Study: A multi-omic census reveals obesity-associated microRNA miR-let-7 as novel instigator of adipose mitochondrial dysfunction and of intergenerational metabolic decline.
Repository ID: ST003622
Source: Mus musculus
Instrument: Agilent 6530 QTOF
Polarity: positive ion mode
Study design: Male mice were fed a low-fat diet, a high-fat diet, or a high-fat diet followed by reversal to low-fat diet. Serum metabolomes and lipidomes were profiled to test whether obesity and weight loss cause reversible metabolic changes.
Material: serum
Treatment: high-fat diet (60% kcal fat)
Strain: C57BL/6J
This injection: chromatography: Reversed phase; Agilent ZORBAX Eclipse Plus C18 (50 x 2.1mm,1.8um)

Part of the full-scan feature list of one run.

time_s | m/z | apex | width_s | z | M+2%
309 | 483.199 | 2.3e5 | 3 | 1 | 4
309 | 505.181 | 1.6e5 | 3 | 1 | 5
309 | 521.154 | 1.4e4 | 3 | 1 | 12
312 | 565.180 | 1.9e4 | 3 | 1 | 13
312 | 527.226 | 3.2e5 | 2 | 1 | 5
312 | 549.208 | 1.9e5 | 3 | 1 | 5
312 | 544.251 | 3.2e4 | 3 | 1 | 6
314 | 571.252 | 1.8e5 | 2 | 1 | 6
314 | 593.234 | 1.2e5 | 2 | 1 | 6
314 | 588.278 | 8.1e4 | 2 | 1 | 6
314 | 609.207 | 1.3e4 | 2 | 1 | 15
315 | 615.216 | 2.5e4 | 2 | 1 | -
317 | 637.261 | 7.4e4 | 2 | 1 | 8
317 | 632.305 | 7.0e4 | 2 | 1 | 8
317 | 616.280 | 2.0e4 | 2 | 1 | -
317 | 659.244 | 1.5e4 | 1 | 1 | -
317 | 653.234 | 9.3e3 | 3 | 1 | 11
317 | 207.159 | 3.5e4 | 2 | 1 | -
317 | 229.141 | 1.5e4 | 2 | 1 | -
317 | 224.186 | 1.3e4 | 2 | - | -
319 | 676.331 | 4.6e4 | 2 | 1 | 8
319 | 681.286 | 4.4e4 | 2 | 1 | 8
319 | 659.302 | 2.9e4 | 2 | 1 | 8
319 | 697.258 | 4.8e3 | 2 | 1 | -
320 | 720.357 | 2.3e4 | 2 | 1 | 10
320 | 725.312 | 2.1e4 | 2 | 1 | 9
320 | 703.329 | 1.2e4 | 2 | - | -
322 | 764.383 | 8.2e3 | 2 | 1 | 13
322 | 769.337 | 6.3e3 | 2 | 1 | 14
322 | 747.353 | 4.3e3 | 2 | 1 | -
326 | 244.154 | 6.0e4 | 2 | 1 | 2
326 | 249.110 | 5.5e4 | 2 | 1 | -
326 | 227.128 | 5.3e4 | 2 | 1 | 2
329 | 191.070 | 3.8e4 | 2 | 1 | -
329 | 209.081 | 1.9e4 | 2 | 1 | -
330 | 288.181 | 1.3e5 | 2 | 1 | 3
330 | 293.136 | 1.3e5 | 2 | 1 | 2
330 | 271.154 | 1.1e5 | 2 | 1 | 2
330 | 309.110 | 1.1e4 | 2 | 1 | 12
331 | 263.087 | 4.9e3 | 2 | 1 | -
331 | 258.133 | 5.1e3 | 2 | - | -
332 | 332.208 | 2.6e5 | 2 | 1 | 3
332 | 337.163 | 1.6e5 | 2 | 1 | 3
332 | 315.181 | 5.9e4 | 2 | 1 | 3
332 | 353.136 | 1.5e4 | 2 | 1 | 10
334 | 376.234 | 2.4e5 | 2 | 1 | 3
334 | 381.189 | 9.7e4 | 2 | 1 | 3
334 | 359.207 | 2.6e4 | 2 | 1 | -
334 | 307.116 | 1.2e4 | 2 | 1 | -
334 | 397.163 | 1.2e4 | 2 | 1 | 11
334 | 302.160 | 8.8e3 | 2 | 1 | -
334 | 221.081 | 4.7e3 | 2 | - | -
335 | 420.260 | 1.8e5 | 2 | 1 | 4
335 | 425.215 | 4.3e4 | 2 | 1 | -
335 | 403.232 | 1.2e4 | 2 | 1 | -
335 | 426.217 | 9.5e3 | 2 | - | -
335 | 441.189 | 9.5e3 | 2 | 1 | -
335 | 351.141 | 1.2e4 | 2 | 1 | -
335 | 346.186 | 7.1e3 | 2 | 1 | -
336 | 464.286 | 1.0e5 | 2 | 1 | -
336 | 469.242 | 1.8e4 | 2 | 1 | 5
336 | 447.259 | 4.7e3 | 2 | - | -
336 | 485.215 | 4.6e3 | 2 | 1 | 13
336 | 508.312 | 4.2e4 | 2 | 1 | 7
336 | 513.268 | 7.0e3 | 2 | 1 | -
337 | 390.212 | 6.4e3 | 2 | 1 | -
337 | 395.167 | 6.0e3 | 2 | 1 | -
337 | 552.339 | 1.6e4 | 2 | 1 | 8
338 | 596.364 | 5.1e3 | 2 | 1 | 12
338 | 358.127 | 4.5e3 | 2 | 1 | -
338 | 244.191 | 1.1e4 | 2 | - | -
339 | 266.173 | 8.7e3 | 2 | - | -
339 | 226.180 | 5.3e3 | 2 | - | -
342 | 406.203 | 4.7e3 | 2 | 1 | -
342 | 274.274 | 2.3e4 | 2 | 1 | -
344 | 175.075 | 6.6e3 | 2 | 1 | -
344 | 193.086 | 5.5e3 | 2 | - | -
353 | 343.295 | 9.2e3 | 2 | 1 | -
353 | 365.277 | 8.3e3 | 2 | 1 | -
354 | 228.269 | 5.8e4 | 2 | 1 | -
355 | 256.300 | 2.9e4 | 2 | 1 | 2
355 | 616.177 | 1.8e4 | 3 | 1 | 9
356 | 352.225 | 4.7e3 | 2 | 1 | -
359 | 559.169 | 4.4e3 | 5 | - | -
361 | 302.305 | 4.4e3 | 2 | 1 | -
362 | 603.195 | 8.8e3 | 3 | 1 | 7
364 | 647.221 | 7.0e3 | 4 | 1 | -
365 | 378.240 | 5.0e3 | 2 | - | -
366 | 227.126 | 3.9e4 | 2 | 1 | -
366 | 205.143 | 1.6e4 | 2 | 1 | -
367 | 87.044 | 7.3e3 | 2 | - | -
367 | 222.170 | 5.0e3 | 2 | - | -
371 | 340.357 | 5.6e3 | 2 | 1 | -
372 | 304.300 | 5.8e3 | 2 | - | -
372 | 256.300 | 6.6e4 | 2 | 1 | -
374 | 158.154 | 2.5e4 | 2 | 1 | -
376 | 340.357 | 6.4e3 | 2 | 1 | -
379 | 371.327 | 4.6e3 | 2 | 1 | -
380 | 298.347 | 6.0e3 | 2 | 1 | -
381 | 271.188 | 4.8e3 | 2 | 1 | -
383 | 380.256 | 1.7e4 | 3 | 1 | -
383 | 423.235 | 4.6e3 | 5 | 1 | 14
384 | 261.147 | 4.8e3 | 2 | - | -
385 | 177.055 | 3.2e4 | 2 | 1 | -
385 | 223.097 | 2.5e4 | 2 | 1 | -
385 | 149.023 | 1.2e4 | 2 | 1 | -
386 | 457.158 | 4.5e3 | 2 | 1 | -
388 | 409.176 | 7.8e3 | 2 | 1 | -
388 | 284.331 | 6.4e3 | 2 | 1 | -
388 | 235.134 | 5.5e3 | 2 | - | -
390 | 382.272 | 6.5e3 | 3 | 1 | -
391 | 495.129 | 5.9e3 | 2 | 1 | -
391 | 326.379 | 1.8e5 | 2 | 1 | 3
393 | 485.190 | 7.8e3 | 4 | 1 | -
393 | 501.167 | 5.3e3 | 3 | 1 | 17
393 | 480.235 | 4.5e3 | 5 | 1 | -
396 | 430.389 | 5.3e3 | 2 | 1 | -
401 | 480.235 | 7.5e3 | 4 | 1 | 7
401 | 485.190 | 1.2e4 | 4 | 1 | 9
401 | 501.165 | 5.5e3 | 4 | 1 | 21
402 | 520.340 | 1.2e4 | 2 | 1 | -
402 | 337.235 | 1.4e4 | 2 | 1 | -
402 | 568.339 | 7.1e3 | 3 | 1 | -
402 | 191.179 | 4.6e3 | 2 | 1 | -
403 | 332.281 | 5.9e3 | 4 | 1 | -
405 | 544.341 | 3.4e4 | 3 | 1 | 7
405 | 566.323 | 1.1e4 | 3 | 1 | -
405 | 307.189 | 9.4e3 | 5 | 1 | -
405 | 302.234 | 4.4e3 | 5 | 1 | -
407 | 104.107 | 3.1e4 | 6 | - | -
407 | 520.341 | 9.5e4 | 3 | 1 | 5
407 | 542.322 | 4.2e4 | 2 | 1 | -
407 | 558.296 | 5.3e3 | 2 | 1 | 18
414 | 101.075 | 4.7e3 | 86 | - | -
414 | 200.201 | 4.9e3 | 1 | 1 | -
418 | 121.051 | 4.0e4 | 170 | - | -
418 | 518.323 | 4.9e3 | 4 | 1 | -
418 | 496.340 | 1.2e4 | 4 | 1 | 7
420 | 368.425 | 1.2e4 | 3 | 1 | 4
420 | 267.173 | 2.3e5 | 2 | 1 | 1
420 | 289.155 | 6.4e4 | 2 | 1 | -
420 | 98.984 | 4.8e4 | 2 | - | -
420 | 211.110 | 4.7e4 | 2 | 1 | 2
420 | 533.337 | 2.6e4 | 1 | 1 | -
420 | 155.047 | 2.2e4 | 2 | 1 | -
420 | 312.232 | 5.8e3 | 2 | - | -
422 | 243.137 | 8.0e3 | 3 | - | -
424 | 64.016 | 1.8e4 | 91 | - | -
429 | 496.340 | 5.6e4 | 5 | 1 | 6
429 | 104.107 | 3.1e4 | 12 | 1 | -
429 | 518.322 | 2.7e4 | 5 | 1 | 7
430 | 335.220 | 5.2e3 | 4 | 1 | -
436 | 383.204 | 5.8e4 | 2 | 1 | 4
436 | 361.222 | 2.2e4 | 2 | 1 | 5
436 | 399.179 | 1.1e4 | 2 | 1 | 11
436 | 378.249 | 8.3e3 | 2 | 1 | -
438 | 144.982 | 5.9e4 | 5 | 1 | 44
438 | 103.956 | 1.5e4 | 6 | 1 | 45
439 | 279.160 | 1.1e4 | 3 | 1 | -
440 | 233.194 | 7.4e3 | 2 | 1 | -
447 | 522.356 | 5.8e3 | 10 | 1 | -
449 | 810.555 | 9.0e3 | 4 | 1 | 18
450 | 766.531 | 1.2e4 | 3 | 1 | 12
451 | 722.504 | 1.2e4 | 3 | 1 | 14
452 | 678.479 | 9.6e3 | 3 | 1 | 13
453 | 425.215 | 1.3e4 | 2 | 1 | -
453 | 403.233 | 8.2e3 | 2 | 1 | -
453 | 634.451 | 7.7e3 | 3 | 1 | 17
454 | 590.426 | 6.1e3 | 3 | 1 | 9
455 | 546.401 | 4.5e3 | 3 | 1 | -
464 | 293.175 | 4.3e3 | 42 | - | -
464 | 894.486 | 4.7e3 | 3 | 1 | 20
465 | 899.440 | 8.2e3 | 3 | 1 | 21
470 | 102.128 | 9.5e3 | 70 | - | -
473 | 398.231 | 7.0e3 | 2 | - | -
473 | 420.212 | 4.4e3 | 2 | 1 | -
474 | 398.236 | 5.9e3 | 3 | - | -
478 | 457.274 | 5.0e3 | 44 | - | -
479 | 512.416 | 4.3e3 | 3 | 1 | -
480 | 468.390 | 7.2e3 | 3 | 1 | -
480 | 385.292 | 6.7e3 | 3 | 1 | -
480 | 336.312 | 1.8e4 | 2 | 1 | -
480 | 380.337 | 1.7e4 | 2 | 1 | 4
480 | 424.364 | 1.2e4 | 3 | 1 | -
480 | 319.285 | 9.2e3 | 2 | 1 | -
480 | 341.267 | 8.0e3 | 3 | 1 | -
480 | 363.311 | 5.2e3 | 2 | 1 | -
481 | 100.076 | 3.5e4 | 101 | 1 | -
481 | 127.148 | 8.6e3 | 15 | - | -
481 | 293.175 | 6.4e3 | 8 | - | -
481 | 149.023 | 1.3e4 | 23 | - | -
481 | 419.317 | 4.0e5 | 30 | 1 | 5
481 | 275.165 | 8.2e3 | 13 | 1 | -
482 | 433.331 | 8.5e3 | 23 | 1 | 10
482 | 71.086 | 5.1e3 | 9 | 1 | -
491 | 226.952 | 1.0e4 | 5 | - | -
492 | 441.297 | 5.4e4 | 12 | 1 | 6
493 | 859.602 | 1.0e4 | 10 | 1 | 20
493 | 192.943 | 5.1e3 | 2 | - | -
493 | 107.966 | 2.9e4 | 2 | - | -
494 | 64.016 | 6.8e4 | 9 | 1 | -
494 | 158.963 | 1.3e4 | 6 | - | -
494 | 217.103 | 7.0e3 | 2 | - | -
494 | 80.948 | 9.1e3 | 1 | - | -
495 | 311.124 | 9.2e3 | 1 | 1 | -
495 | 216.921 | 5.4e3 | 1 | - | -
496 | 226.952 | 4.2e4 | 6 | 1 | -
496 | 90.977 | 2.9e4 | 4 | 1 | -
496 | 294.939 | 6.3e3 | 6 | - | -
496 | 362.926 | 1.2e4 | 6 | - | -
496 | 634.875 | 8.4e3 | 5 | - | -
496 | 702.863 | 7.4e3 | 4 | 1 | -
496 | 838.837 | 6.7e3 | 4 | 1 | -
496 | 974.810 | 4.8e3 | 4 | 1 | -
496 | 430.914 | 1.3e4 | 5 | 1 | 3
496 | 498.901 | 1.1e4 | 4 | 1 | -
496 | 566.888 | 1.0e4 | 4 | 1 | -
496 | 770.849 | 6.7e3 | 4 | 1 | -
496 | 906.825 | 5.2e3 | 4 | - | -
498 | 425.136 | 5.5e3 | 4 | 1 | -
498 | 493.122 | 4.4e3 | 4 | 1 | -
498 | 357.148 | 1.1e4 | 3 | 1 | 8
499 | 922.010 | 2.6e4 | 4 | 1 | 4
501 | 371.164 | 5.8e3 | 3 | 1 | -
501 | 406.203 | 5.9e3 | 2 | 1 | -
501 | 228.269 | 1.3e4 | 2 | 1 | -
501 | 340.358 | 6.2e3 | 2 | - | -
501 | 342.372 | 4.5e3 | 2 | 1 | -
502 | 256.300 | 1.3e4 | 2 | - | -
502 | 326.378 | 3.7e4 | 2 | 1 | 3
502 | 284.331 | 7.3e3 | 2 | - | -
507 | 420.320 | 6.7e4 | 67 | 1 | -
508 | 419.317 | 2.4e5 | 67 | - | -
508 | 149.023 | 1.0e4 | 61 | 1 | -
508 | 275.165 | 5.8e3 | 52 | 1 | -
508 | 127.148 | 5.3e3 | 67 | - | -
518 | 368.424 | 6.7e3 | 4 | 1 | -
537 | 433.332 | 1.3e4 | 65 | - | -
546 | 101.075 | 4.9e3 | 76 | - | -
548 | 144.982 | 3.9e4 | 73 | - | -
551 | 102.128 | 1.1e4 | 64 | - | -
553 | 146.980 | 1.8e4 | 73 | - | -
556 | 226.952 | 4.9e3 | 17 | - | -
560 | 103.956 | 1.1e4 | 74 | - | -
565 | 105.954 | 4.9e3 | 73 | - | -
571 | 184.986 | 7.9e4 | 6 | 1 | 40
571 | 98.962 | 7.4e3 | 8 | - | -
571 | 140.995 | 1.0e4 | 8 | - | -
571 | 101.965 | 7.5e3 | 5 | - | -
572 | 143.959 | 3.0e4 | 6 | - | -
572 | 145.957 | 1.1e4 | 7 | - | -
572 | 142.991 | 4.9e3 | 8 | - | -
572 | 90.508 | 3.1e4 | 9 | - | -
572 | 99.969 | 1.8e4 | 6 | - | -
572 | 91.505 | 1.3e4 | 8 | - | -
572 | 188.980 | 4.5e3 | 7 | - | -
574 | 457.273 | 8.3e3 | 24 | 1 | 15
574 | 859.604 | 5.2e3 | 6 | 1 | 20
576 | 125.986 | 2.0e4 | 6 | - | -
576 | 167.013 | 9.4e3 | 6 | 1 | -
577 | 84.960 | 5.1e3 | 7 | - | -
577 | 61.009 | 4.6e3 | 5 | - | -
577 | 81.522 | 6.0e3 | 7 | - | -
582 | 182.985 | 3.3e4 | 18 | - | -
582 | 287.890 | 1.1e4 | 8 | - | -
582 | 97.969 | 1.0e4 | 19 | - | -
586 | 172.957 | 1.8e4 | 3 | 1 | 32
586 | 131.930 | 9.7e3 | 2 | 1 | 38
588 | 199.978 | 5.2e3 | 4 | - | -
